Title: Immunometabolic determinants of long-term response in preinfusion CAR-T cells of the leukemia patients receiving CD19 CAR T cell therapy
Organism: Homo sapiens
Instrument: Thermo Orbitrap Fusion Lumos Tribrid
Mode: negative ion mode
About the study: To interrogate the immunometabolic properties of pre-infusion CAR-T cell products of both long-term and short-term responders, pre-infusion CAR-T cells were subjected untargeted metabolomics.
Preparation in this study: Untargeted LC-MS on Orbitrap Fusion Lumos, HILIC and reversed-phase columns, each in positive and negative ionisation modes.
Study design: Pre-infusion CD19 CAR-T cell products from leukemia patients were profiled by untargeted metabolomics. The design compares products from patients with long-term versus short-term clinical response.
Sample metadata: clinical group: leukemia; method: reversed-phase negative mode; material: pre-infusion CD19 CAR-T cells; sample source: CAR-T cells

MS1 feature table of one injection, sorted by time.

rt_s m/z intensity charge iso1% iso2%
440 211.0189 8.1e4 - - -
440 227.0132 6.2e4 - - -
440 323.0140 3.9e5 - - -
440 324.9926 2.7e5 - - -
440 303.0076 2.6e5 - - -
440 219.0055 1.3e5 - - -
440 180.9900 1.2e5 - - -
440 260.9798 1.1e5 - - -
440 199.0001 9.1e4 - - -
440 259.0199 5.4e4 - - -
441 249.0159 1.1e5 - - -
441 217.0092 7.5e4 - - -
441 337.0299 2.3e5 - - -
441 297.0475 1.8e5 - - -
441 227.1292 1.6e5 - - -
441 335.0339 8.0e4 - - -
441 315.1820 7.5e4 - - -
442 201.6852 2.4e5 - - -
442 248.9796 1.7e5 - - -
442 202.0397 9.1e4 - - -
443 251.0929 2.9e5 - - -
443 178.9936 1.3e5 - - -
443 207.1021 3.9e5 - - -
443 269.0223 1.3e5 - - -
444 229.0096 3.2e5 - - -
444 353.0245 1.8e5 - - -
444 128.0356 1.2e5 - - -
445 347.0339 8.3e4 - - -
445 214.9940 3.5e5 - - -
445 326.9890 2.9e5 - - -
445 226.9946 2.0e5 - - -
445 202.0438 1.5e5 - - -
445 162.9991 1.3e5 - - -
445 285.2075 1.3e5 - - -
445 289.0286 7.9e4 - - -
445 239.0137 6.2e4 - - -
447 265.1426 7.7e4 - - -
447 259.0008 2.7e5 - - -
447 243.0066 9.7e4 - - -
447 174.9994 7.0e4 - - -
448 187.1343 8.1e4 - - -
448 283.0014 3.6e5 1 12 -
448 236.9962 2.4e5 - - -
448 271.0193 8.8e4 - - -
448 283.1921 6.2e4 - - -
448 255.1605 5.7e4 - - -
449 202.4747 2.6e5 - - -
449 365.0241 1.9e5 - - -
449 284.9808 9.6e4 - - -
449 297.0474 9.0e4 - - -
449 319.0018 2.4e5 - - -
449 201.9990 1.0e5 - - -
449 333.0550 5.0e4 - - -
450 287.0130 3.1e5 - - -
450 275.0131 1.0e5 - - -
450 373.0472 5.4e4 - - -
451 236.9796 2.9e5 - - -
451 277.0103 1.4e5 - - -
451 317.0234 1.3e5 - - -
451 193.0092 5.0e4 - - -
451 329.0042 3.2e5 - - -
451 285.0168 1.2e5 - - -
451 251.0122 1.2e5 - - -
451 234.9838 9.1e4 - - -
451 252.9748 6.5e4 - - -
452 267.0067 2.7e5 - - -
452 252.9910 2.2e5 - - -
452 310.9953 1.8e5 - - -
452 297.0171 1.1e5 - - -
452 281.0223 1.0e5 - - -
452 197.0219 7.9e4 - - -
452 291.0266 5.5e4 - - -
452 231.0056 1.7e5 - - -
452 329.0235 1.0e5 - - -
452 221.0039 8.5e4 - - -
453 351.0086 2.8e5 - - -
453 251.0962 2.5e5 - - -
453 369.0362 2.0e5 - - -
453 288.9918 1.9e5 - - -
453 244.9847 1.5e5 - - -
453 379.0403 9.0e4 - - -
453 367.0402 8.4e4 - - -
453 140.9962 6.1e4 - - -
453 262.9948 2.8e5 - - -
453 294.9827 1.7e5 - - -
453 253.1449 1.7e5 - - -
453 209.1547 1.7e5 - - -
453 257.0037 1.5e5 - - -
453 173.0035 6.4e4 - - -
453 321.0355 6.2e4 - - -
453 313.0292 6.0e4 - - -
453 201.9072 5.1e4 - - -
454 230.9875 2.1e5 - - -
454 474.2869 6.6e4 - - -
454 299.0329 5.7e4 - - -
454 261.0160 1.7e5 - - -
454 351.0456 1.0e5 - - -
454 178.2938 5.2e4 - - -
455 316.9870 2.7e5 - - -
455 336.9929 2.6e5 - - -
